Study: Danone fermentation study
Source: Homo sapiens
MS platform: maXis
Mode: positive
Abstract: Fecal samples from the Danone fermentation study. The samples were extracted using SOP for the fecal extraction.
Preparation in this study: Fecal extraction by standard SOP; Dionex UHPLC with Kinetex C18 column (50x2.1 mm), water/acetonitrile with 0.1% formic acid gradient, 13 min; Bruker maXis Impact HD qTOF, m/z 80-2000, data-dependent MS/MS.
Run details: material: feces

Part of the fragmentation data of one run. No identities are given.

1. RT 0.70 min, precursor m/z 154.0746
ions = [
    (95.0237,89),
    (105.0391,460),
    (116.0443,101),
    (120.9910,114),
    (129.9803,64),
    (131.0417,83),
    (131.9714,68),
    (132.0434,92),
    (133.0514,104),
    (134.0607,264),
    (144.0444,55),
    (145.0109,55),
    (151.0263,126),
    (154.0751,1000)
]

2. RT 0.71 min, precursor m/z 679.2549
ions = [
    (160.1053,26),
    (163.0424,29),
    (164.0821,27),
    (207.0330,23),
    (209.0764,23),
    (214.0735,32),
    (218.0063,26),
    (240.0725,32),
    (243.1030,24),
    (273.1141,40),
    (288.0279,26),
    (298.0237,32),
    (300.0370,30),
    (308.8849,24),
    (316.1228,28),
    (337.1035,390),
    (338.1070,113),
    (342.1261,26),
    (347.4110,50),
    (350.9163,29),
    (365.0680,33),
    (365.1351,1000),
    (366.0992,54),
    (366.1385,207),
    (366.1886,25),
    (367.1434,47),
    (402.9392,33),
    (414.9952,27),
    (429.1052,31),
    (437.0945,34),
    (476.1333,42),
    (476.1728,62),
    (477.0655,28),
    (501.1553,26),
    (502.6077,27),
    (521.0463,29)
]

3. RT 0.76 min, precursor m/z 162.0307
ions = [
    (105.0336,1000),
    (118.0862,101),
    (120.0267,85),
    (129.0531,70),
    (133.0521,143),
    (137.0316,186),
    (139.0532,132),
    (139.9810,74),
    (141.0158,66),
    (144.0484,93),
    (145.0505,163),
    (151.9103,74)
]

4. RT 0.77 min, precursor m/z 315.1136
ions = [
    (105.0333,102),
    (149.0593,1000),
    (150.0627,108)
]

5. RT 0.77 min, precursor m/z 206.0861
ions = [
    (105.0308,44),
    (107.0426,58),
    (118.0636,62),
    (120.0758,62),
    (128.0544,157),
    (131.9704,46),
    (136.9549,55),
    (140.0557,58),
    (144.0418,55),
    (146.0589,55),
    (147.0101,53),
    (147.0802,40),
    (148.0352,51),
    (148.0723,60),
    (160.9348,40),
    (161.0139,40),
    (161.0455,53),
    (162.0544,1000),
    (162.0875,40),
    (163.0263,44),
    (172.0297,62),
    (178.0518,66),
    (181.0405,64),
    (184.0553,51),
    (190.0495,212),
    (197.0093,44),
    (201.0542,60),
    (204.0334,77)
]

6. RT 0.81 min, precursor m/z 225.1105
ions = [
    (77.0380,77),
    (99.0791,83),
    (108.0450,60),
    (129.9932,60),
    (130.9875,83),
    (135.0475,87),
    (136.1176,53),
    (143.9726,73),
    (149.0573,90),
    (155.0894,63),
    (159.9695,80),
    (160.0739,73),
    (164.9954,57),
    (165.0533,93),
    (168.9950,83),
    (177.0632,80),
    (179.1225,87),
    (182.0809,90),
    (184.9837,113),
    (191.1397,60),
    (197.0936,83),
    (203.0763,63),
    (206.0470,83),
    (207.1122,80),
    (208.0692,57),
    (208.9726,70),
    (209.0742,57),
    (214.9456,77),
    (225.1091,1000)
]

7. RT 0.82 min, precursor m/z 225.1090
ions = [
    (130.9747,55),
    (138.0596,98),
    (139.0041,40),
    (139.0327,67),
    (148.0746,40),
    (149.0631,88),
    (151.9568,38),
    (152.0638,48),
    (156.0267,57),
    (156.9286,55),
    (161.9743,67),
    (163.1236,67),
    (165.0644,43),
    (169.0849,86),
    (174.9870,55),
    (175.0869,95),
    (179.0826,98),
    (179.9820,50),
    (181.0511,38),
    (185.9071,62),
    (190.0524,62),
    (191.0285,45),
    (195.0036,43),
    (206.1155,45),
    (207.0355,90),
    (207.0635,50),
    (208.1047,43),
    (209.0891,50),
    (215.0281,69),
    (225.1091,1000)
]

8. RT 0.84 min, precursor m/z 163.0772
ions = [
    (83.0122,122),
    (85.0647,43),
    (88.0702,76),
    (99.8667,116),
    (105.0337,625),
    (117.9780,89),
    (120.0764,54),
    (127.0707,78),
    (131.0008,43),
    (139.9855,138),
    (140.0602,92),
    (147.0306,89),
    (149.0482,65),
    (153.0495,89),
    (160.0762,92),
    (163.0735,1000)
]

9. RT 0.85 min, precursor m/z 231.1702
ions = [
    (85.0838,61),
    (85.8770,63),
    (86.0941,790),
    (90.0536,58),
    (100.1146,63),
    (102.0560,76),
    (105.0335,91),
    (111.0764,69),
    (116.0727,79),
    (117.0755,127),
    (118.0846,155),
    (132.0128,61),
    (132.1010,371),
    (133.1069,61),
    (134.9399,58),
    (145.0139,69),
    (149.0423,89),
    (151.0663,66),
    (163.0740,104),
    (165.0497,74),
    (166.0940,71),
    (169.0776,69),
    (184.0971,183),
    (184.1263,71),
    (185.1653,221),
    (186.1704,145),
    (190.9926,58),
    (197.0125,124),
    (209.0660,135),
    (209.1490,76),
    (212.0733,91),
    (214.0267,96),
    (218.0738,71),
    (219.0539,63),
    (221.0456,109),
    (231.1718,1000)
]

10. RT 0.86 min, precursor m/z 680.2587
ions = [
    (337.1059,467),
    (338.1075,131),
    (339.1210,30),
    (365.1380,1000),
    (366.1390,189),
    (406.4123,22),
    (500.3924,23),
    (538.9478,24),
    (546.7486,22)
]

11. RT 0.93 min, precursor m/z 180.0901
ions = [
    (86.9540,71),
    (98.9846,92),
    (105.0342,65),
    (123.0384,51),
    (125.0956,71),
    (133.0237,48),
    (137.0267,80),
    (141.0869,83),
    (143.1119,68),
    (152.0269,57),
    (158.0112,57),
    (162.0828,107),
    (163.0244,119),
    (171.0873,1000),
    (174.8158,104),
    (175.1531,77),
    (180.0908,893)
]

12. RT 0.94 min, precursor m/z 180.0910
ions = [
    (79.0485,34),
    (98.9825,42),
    (105.0359,44),
    (118.0436,66),
    (119.0138,57),
    (123.0098,68),
    (125.0911,49),
    (127.0025,46),
    (133.0145,42),
    (135.0558,53),
    (136.0258,65),
    (139.9635,49),
    (143.0185,53),
    (143.1054,80),
    (151.0710,123),
    (159.0457,57),
    (162.0832,85),
    (167.0814,47),
    (169.0123,38),
    (171.0876,459),
    (173.0490,59),
    (175.9720,42),
    (180.0925,1000)
]

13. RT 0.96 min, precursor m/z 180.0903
ions = [
    (84.0514,31),
    (91.0520,28),
    (97.0981,23),
    (113.9588,22),
    (118.0457,126),
    (123.0461,34),
    (124.0481,21),
    (125.0968,55),
    (129.9805,34),
    (130.0657,32),
    (133.0662,63),
    (135.0581,43),
    (141.0231,24),
    (141.0530,39),
    (143.1058,175),
    (144.0662,73),
    (144.9425,26),
    (149.0755,44),
    (150.0627,34),
    (151.0694,67),
    (153.1930,53),
    (155.9411,26),
    (157.9714,28),
    (159.0343,26),
    (162.0836,91),
    (162.1622,28),
    (163.0799,41),
    (168.0283,39),
    (171.0839,1000),
    (173.0462,34),
    (173.1689,21),
    (175.0267,35),
    (180.0896,634)
]

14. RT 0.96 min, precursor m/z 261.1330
ions = [
    (84.0450,31),
    (86.0974,93),
    (99.0471,30),
    (100.0341,37),
    (101.8767,26),
    (107.0882,21),
    (113.0611,22),
    (125.0942,66),
    (130.0508,45),
    (132.1021,87),
    (143.1080,116),
    (144.9902,38),
    (151.0671,26),
    (162.0805,53),
    (167.0831,27),
    (170.1122,30),
    (171.0853,392),
    (172.0640,21),
    (172.0910,34),
    (173.0824,25),
    (180.0905,678),
    (181.0938,45),
    (182.0888,40),
    (186.0551,23),
    (197.0250,23),
    (198.1087,62),
    (199.0630,52),
    (213.0933,25),
    (216.0837,21),
    (217.0686,32),
    (226.8081,33),
    (229.0811,23),
    (235.0794,87),
    (243.0337,46),
    (244.1215,59),
    (261.1304,1000)
]

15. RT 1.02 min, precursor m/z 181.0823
ions = [
    (91.0321,79),
    (113.9574,75),
    (117.9460,82),
    (125.0959,175),
    (127.0337,129),
    (134.0932,82),
    (136.0723,79),
    (137.0673,93),
    (151.0725,61),
    (159.9707,225),
    (162.0817,132),
    (165.0935,157),
    (169.0337,121),
    (171.0850,450),
    (172.0925,71),
    (181.0824,1000)
]

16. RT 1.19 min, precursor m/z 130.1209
ions = [
    (84.9617,125),
    (95.0845,54),
    (102.9695,59),
    (130.1208,1000)
]

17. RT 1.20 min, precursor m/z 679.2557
ions = [
    (203.0114,21),
    (222.0100,28),
    (243.0904,26),
    (299.0359,23),
    (313.0509,34),
    (331.0675,29),
    (336.9961,37),
    (337.1047,625),
    (338.1031,126),
    (338.1312,78),
    (351.0963,27),
    (364.8215,36),
    (365.0733,31),
    (365.1349,1000),
    (366.0617,29),
    (366.1381,373),
    (394.8337,22),
    (405.0778,22),
    (430.0861,21),
    (470.1231,23),
    (487.9739,34),
    (491.5602,25),
    (496.1803,21),
    (497.3150,21),
    (537.4163,30),
    (548.6710,29),
    (594.9356,23),
    (654.9426,26)
]

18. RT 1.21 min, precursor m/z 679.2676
ions = [
    (127.0418,22),
    (183.0616,21),
    (204.8845,24),
    (313.0605,61),
    (331.0782,31),
    (337.1041,493),
    (338.1073,200),
    (339.1154,29),
    (356.1162,24),
    (365.1358,1000),
    (366.1361,230),
    (367.1355,26),
    (401.4799,28),
    (406.0930,24),
    (443.9496,22),
    (447.0582,21),
    (597.1130,31),
    (661.7078,27)
]

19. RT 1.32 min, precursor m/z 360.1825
ions = [
    (86.0920,51),
    (105.0330,154),
    (116.0661,87),
    (123.0434,71),
    (140.0453,67),
    (148.9855,42),
    (150.0558,62),
    (160.9877,62),
    (163.0753,1000),
    (164.0803,287),
    (166.0346,45),
    (172.0232,76),
    (182.0961,42),
    (200.1274,62),
    (205.1182,71),
    (206.1129,62),
    (225.1107,42),
    (226.1081,45),
    (229.1650,62),
    (234.9082,42),
    (249.0736,60),
    (257.1750,51),
    (263.0670,60),
    (285.0676,67),
    (296.1992,49),
    (301.0533,58),
    (307.1552,62),
    (312.1490,42),
    (313.1651,40),
    (315.0507,42),
    (315.1004,45),
    (339.9876,47),
    (341.1818,47),
    (343.1814,40),
    (354.8010,47),
    (357.4169,105)
]

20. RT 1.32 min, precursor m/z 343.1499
ions = [
    (91.0541,25),
    (96.0426,30),
    (105.0345,309),
    (106.0379,34),
    (131.9521,25),
    (143.0249,45),
    (147.9642,34),
    (161.9797,23),
    (163.0430,66),
    (163.0748,1000),
    (164.0767,134),
    (167.0709,23),
    (167.1153,37),
    (177.0486,34),
    (189.0672,23),
    (196.0140,23),
    (231.0475,37),
    (239.0000,31),
    (240.1266,23),
    (245.0316,38),
    (254.8447,39),
    (257.0922,43),
    (265.0752,29),
    (265.1126,25),
    (266.1026,65),
    (267.0510,39),
    (269.9662,39),
    (277.1576,29),
    (281.1645,35),
    (283.0219,51),
    (324.1318,28),
    (325.0898,35),
    (325.1220,28),
    (326.1144,52),
    (340.9188,28),
    (341.1635,27)
]

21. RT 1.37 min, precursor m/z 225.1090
ions = [
    (95.0464,73),
    (95.0879,71),
    (99.0526,71),
    (105.0361,116),
    (106.0378,58),
    (126.0529,86),
    (127.0375,104),
    (127.9713,51),
    (130.9290,61),
    (133.0981,71),
    (136.0752,45),
    (137.0988,73),
    (141.9572,58),
    (145.0150,66),
    (149.0120,71),
    (149.0998,71),
    (160.0615,83),
    (165.0979,53),
    (172.9533,45),
    (174.0061,51),
    (179.0636,63),
    (183.1405,58),
    (192.0631,58),
    (194.0337,68),
    (194.0468,73),
    (195.9721,51),
    (197.0709,83),
    (200.0251,81),
    (206.0656,76),
    (207.1396,91),
    (209.0649,58),
    (212.0453,61),
    (213.0430,99),
    (213.0665,91),
    (216.7870,114),
    (225.1091,1000)
]

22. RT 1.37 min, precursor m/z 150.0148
ions = [
    (95.0468,92),
    (105.0323,1000),
    (122.0229,72),
    (132.0043,62)
]

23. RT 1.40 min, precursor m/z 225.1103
ions = [
    (97.0614,80),
    (105.0324,204),
    (125.0394,54),
    (126.0553,72),
    (143.9569,39),
    (145.0130,94),
    (146.9995,43),
    (153.9545,37),
    (159.9115,63),
    (160.9842,57),
    (166.0432,48),
    (167.1030,52),
    (173.0965,46),
    (180.1039,46),
    (181.0504,67),
    (181.1224,43),
    (182.9716,74),
    (198.0258,52),
    (200.9685,70),
    (206.9911,57),
    (207.0560,39),
    (207.1021,76),
    (207.1381,39),
    (207.9888,39),
    (214.0793,67),
    (223.0937,50),
    (225.1092,1000)
]

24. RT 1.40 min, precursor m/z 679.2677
ions = [
    (202.0974,34),
    (238.0374,22),
    (243.1030,40),
    (314.9721,22),
    (337.1061,414),
    (338.1108,207),
    (339.1252,30),
    (350.2365,22),
    (365.0820,46),
    (365.1370,1000),
    (366.1378,352),
    (367.0389,27),
    (367.1406,31),
    (421.0059,28),
    (503.2404,31),
    (557.9959,22),
    (618.1318,24)
]

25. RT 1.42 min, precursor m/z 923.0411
ions = [
    (171.9993,56),
    (173.9908,57),
    (175.9901,71),
    (185.9480,116),
    (229.9198,159),
    (247.9317,358),
    (248.9117,84),
    (249.9344,67),
    (250.9099,129),
    (256.9680,59),
    (301.9201,60),
    (319.9310,206),
    (321.9254,191),
    (322.9178,63),
    (341.9307,64),
    (344.2974,63),
    (360.9324,59),
    (383.9483,59),
    (411.9410,95),
    (431.9361,87),
    (433.9410,95),
    (453.9573,125),
    (454.9353,71),
    (515.9687,59),
    (545.9601,162),
    (563.9615,61),
    (565.9578,376),
    (655.9719,65),
    (657.9694,166),
    (677.9772,709),
    (678.9662,82),
    (697.9759,105),
    (771.0020,61),
    (789.9911,1000),
    (790.9812,120),
    (919.8265,63)
]

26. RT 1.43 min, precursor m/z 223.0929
ions = [
    (95.0496,45),
    (115.0332,47),
    (123.1122,55),
    (133.0796,47),
    (135.0400,45),
    (141.9563,77),
    (154.9446,45),
    (166.0545,66),
    (166.1281,51),
    (167.0103,43),
    (177.9569,45),
    (178.9957,40),
    (182.9857,58),
    (190.9093,62),
    (197.0164,98),
    (199.0739,77),
    (200.9810,51),
    (201.0085,47),
    (201.0439,34),
    (206.1375,51),
    (207.0850,36),
    (210.2326,53),
    (213.0318,36),
    (218.8765,38),
    (218.9544,45),
    (223.0958,1000)
]

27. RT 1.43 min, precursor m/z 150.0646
ions = [
    (77.0392,67),
    (105.0348,1000),
    (106.0347,47),
    (120.9529,92),
    (122.0157,61),
    (123.0834,100),
    (132.0032,78),
    (138.0473,89),
    (139.0539,95),
    (146.0281,67),
    (150.0621,549)
]

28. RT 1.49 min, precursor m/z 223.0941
ions = [
    (84.0797,33),
    (93.0718,29),
    (105.0320,71),
    (107.0829,33),
    (126.0544,30),
    (141.9571,21),
    (149.0429,34),
    (178.9943,38),
    (181.0295,24),
    (184.9679,33),
    (192.0762,36),
    (194.9961,33),
    (197.0155,34),
    (198.9471,25),
    (202.9724,29),
    (206.0853,29),
    (218.0224,27),
    (223.0946,1000)
]

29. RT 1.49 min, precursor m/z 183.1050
ions = [
    (93.0704,234),
    (95.0821,234),
    (97.0611,134),
    (97.9684,885),
    (99.0424,129),
    (113.9639,684),
    (118.9429,115),
    (123.0816,234),
    (125.0560,435),
    (128.9420,77),
    (137.0798,120),
    (137.0955,105),
    (140.9599,105),
    (141.0867,244),
    (141.9620,364),
    (147.0802,148),
    (155.1035,258),
    (159.0262,105),
    (159.9688,1000),
    (165.0574,201),
    (165.0890,689),
    (165.1420,158),
    (169.9639,196)
]

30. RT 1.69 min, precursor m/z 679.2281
ions = [
    (337.1038,466),
    (338.1102,93),
    (365.1334,1000),
    (366.1395,196),
    (367.1261,28),
    (656.5831,21)
]

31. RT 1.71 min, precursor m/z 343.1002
ions = [
    (105.0319,181),
    (109.0771,23),
    (121.0034,29),
    (149.0615,33),
    (163.0761,1000),
    (163.1312,22),
    (164.0790,189),
    (169.0410,21),
    (172.9531,21),
    (173.0794,21),
    (173.0984,21),
    (177.0629,23),
    (181.0232,31),
    (181.0502,107),
    (190.0502,21),
    (191.0191,21),
    (199.0441,25),
    (199.1739,21),
    (220.0718,24),
    (252.0239,23),
    (255.0650,25),
    (255.0885,22),
    (264.1356,27),
    (269.0362,23),
    (271.0635,23),
    (279.0532,31),
    (292.0902,31),
    (300.1055,29),
    (305.1079,23),
    (307.1190,26),
    (320.9940,24),
    (321.0437,23),
    (323.0649,24),
    (325.1223,27),
    (326.1306,23),
    (335.1613,35)
]

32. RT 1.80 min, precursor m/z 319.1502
ions = [
    (106.0355,68),
    (115.0780,61),
    (140.0804,47),
    (141.8352,61),
    (145.0839,50),
    (146.0636,47),
    (149.0568,58),
    (150.0644,135),
    (151.0656,65),
    (152.1119,63),
    (156.1323,49),
    (160.0993,50),
    (167.1728,67),
    (169.0440,61),
    (173.1265,49),
    (184.0605,56),
    (187.0887,70),
    (195.0698,65),
    (201.1230,63),
    (201.1514,63),
    (204.0514,164),
    (212.0360,67),
    (257.1026,65),
    (259.0488,63),
    (269.0791,58),
    (277.1323,607),
    (278.1289,54),
    (279.1342,52),
    (283.0324,59),
    (283.7045,50),
    (285.9023,112),
    (302.1165,164),
    (303.1607,92),
    (304.1390,49),
    (317.1901,94),
    (319.1479,1000)
]

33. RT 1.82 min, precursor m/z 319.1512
ions = [
    (86.0940,255),
    (100.1132,283),
    (105.0344,236),
    (105.0710,264),
    (109.0674,311),
    (128.0717,255),
    (133.0455,406),
    (136.0632,274),
    (144.0660,274),
    (148.0607,255),
    (149.0547,444),
    (150.0617,972),
    (161.0654,481),
    (163.0722,311),
    (173.1128,349),
    (177.0557,236),
    (186.1195,264),
    (189.1077,311),
    (191.0961,340),
    (203.1063,283),
    (204.0509,434),
    (217.1433,245),
    (223.0646,321),
    (228.1413,255),
    (246.1762,245),
    (252.0822,330),
    (253.0258,274),
    (269.1181,340),
    (271.1040,368),
    (277.1286,1000),
    (278.1287,472),
    (280.0507,358),
    (285.8702,245),
    (300.2085,264),
    (302.1154,510),
    (304.1647,283)
]

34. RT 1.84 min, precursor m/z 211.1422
ions = [
    (105.0331,258),
    (106.0362,41),
    (110.0585,41),
    (124.0401,60),
    (135.0827,58),
    (137.0890,44),
    (137.1062,39),
    (139.1200,154),
    (147.0835,32),
    (149.0314,70),
    (149.0593,1000),
    (150.0622,195),
    (150.8485,31),
    (151.0747,48),
    (151.1070,31),
    (153.0916,46),
    (160.9783,36),
    (164.0730,29),
    (165.0662,38),
    (178.0422,56),
    (181.0471,55),
    (186.9108,29),
    (191.0526,41),
    (193.0553,46),
    (194.0518,39),
    (196.9957,49),
    (198.9404,29),
    (209.0501,61),
    (211.1426,990)
]

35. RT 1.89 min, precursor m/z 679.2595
ions = [
    (251.0892,21),
    (271.0294,24),
    (306.0685,21),
    (337.1047,560),
    (338.0029,20),
    (338.1047,64),
    (365.0845,36),
    (365.1355,1000),
    (366.1366,202),
    (367.1387,21),
    (496.0145,24),
    (583.1822,22)
]

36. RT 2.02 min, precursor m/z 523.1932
ions = [
    (165.0410,23),
    (177.1451,23),
    (178.1081,24),
    (179.0181,31),
    (184.0916,33),
    (185.0833,35),
    (193.0083,23),
    (204.0774,25),
    (206.0759,23),
    (209.0763,177),
    (238.1212,23),
    (260.0779,23),
    (263.0930,23),
    (293.1052,24),
    (315.0510,33),
    (319.0755,23),
    (337.1063,1000),
    (338.1050,127),
    (345.9981,28),
    (347.1102,28),
    (355.0323,28),
    (364.1132,25),
    (365.1361,43),
    (398.8801,26),
    (416.1241,75),
    (418.1189,26),
    (418.6723,25),
    (433.1140,24),
    (480.1139,28),
    (489.4974,32),
    (504.1912,28),
    (507.2031,25),
    (507.5040,26),
    (520.2665,28),
    (521.1948,31),
    (521.2636,26)
]

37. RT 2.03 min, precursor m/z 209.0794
ions = [
    (84.9599,47),
    (87.0344,70),
    (105.0340,92),
    (107.0808,47),
    (109.0669,61),
    (126.9811,74),
    (135.0767,58),
    (137.1113,52),
    (149.0616,379),
    (165.0326,52),
    (166.0587,45),
    (178.0566,74),
    (179.0363,103),
    (181.0921,54),
    (184.9751,45),
    (190.1003,43),
    (190.1259,36),
    (194.0592,43),
    (197.0092,63),
    (209.0785,1000)
]

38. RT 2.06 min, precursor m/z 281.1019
ions = [
    (98.9744,281),
    (141.0694,118),
    (153.0561,344),
    (158.9914,98),
    (161.0199,83),
    (167.1074,88),
    (172.0503,98),
    (176.0281,83),
    (177.0044,221),
    (177.0553,85),
    (185.0797,535),
    (188.0711,171),
    (189.0530,101),
    (191.0669,113),
    (201.0087,126),
    (202.0546,176),
    (205.0373,108),
    (205.0750,90),
    (208.0165,83),
    (219.0180,201),
    (221.0824,158),
    (223.0535,259),
    (232.0611,216),
    (233.0661,83),
    (234.1410,118),
    (235.0958,83),
    (238.1544,101),
    (259.0628,1000),
    (263.0935,123),
    (265.1556,181),
    (268.0683,581),
    (269.0325,118),
    (277.0709,422),
    (279.1251,95),
    (279.1694,148),
    (281.1041,101)
]

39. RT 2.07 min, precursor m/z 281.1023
ions = [
    (98.9733,130),
    (122.0618,102),
    (125.1358,102),
    (127.0373,158),
    (143.0018,138),
    (153.0536,359),
    (155.0596,96),
    (163.0236,110),
    (164.0378,96),
    (173.1322,99),
    (183.0612,113),
    (184.0719,218),
    (185.0817,508),
    (189.0013,161),
    (190.0694,110),
    (202.0487,102),
    (203.0215,220),
    (205.0483,110),
    (208.0912,96),
    (209.0763,136),
    (219.0255,127),
    (219.0495,96),
    (220.0704,113),
    (221.0848,133),
    (223.0495,232),
    (225.0790,201),
    (229.0029,113),
    (232.0611,127),
    (235.1781,99),
    (259.0701,331),
    (263.0927,155),
    (265.1486,215),
    (268.0708,1000),
    (269.3204,124),
    (277.0733,257),
    (279.1221,121)
]

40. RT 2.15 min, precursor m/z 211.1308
ions = [
    (74.9769,29),
    (89.0566,32),
    (95.0489,270),
    (95.0900,70),
    (97.1006,31),
    (99.0464,91),
    (105.0339,160),
    (109.0658,46),
    (128.1069,35),
    (133.0987,38),
    (135.0773,56),
    (137.0611,25),
    (145.0164,28),
    (147.0790,25),
    (149.0133,39),
    (149.0600,1000),
    (150.0629,187),
    (151.1146,75),
    (153.0400,44),
    (153.0912,289),
    (160.0573,33),
    (162.0608,40),
    (164.0118,32),
    (169.1181,129),
    (172.0522,33),
    (173.1376,38),
    (175.0510,40),
    (178.0588,32),
    (179.0297,32),
    (188.0788,56),
    (189.0848,30),
    (191.0602,33),
    (192.1087,40),
    (193.0886,32),
    (199.0146,27),
    (211.1321,256)
]
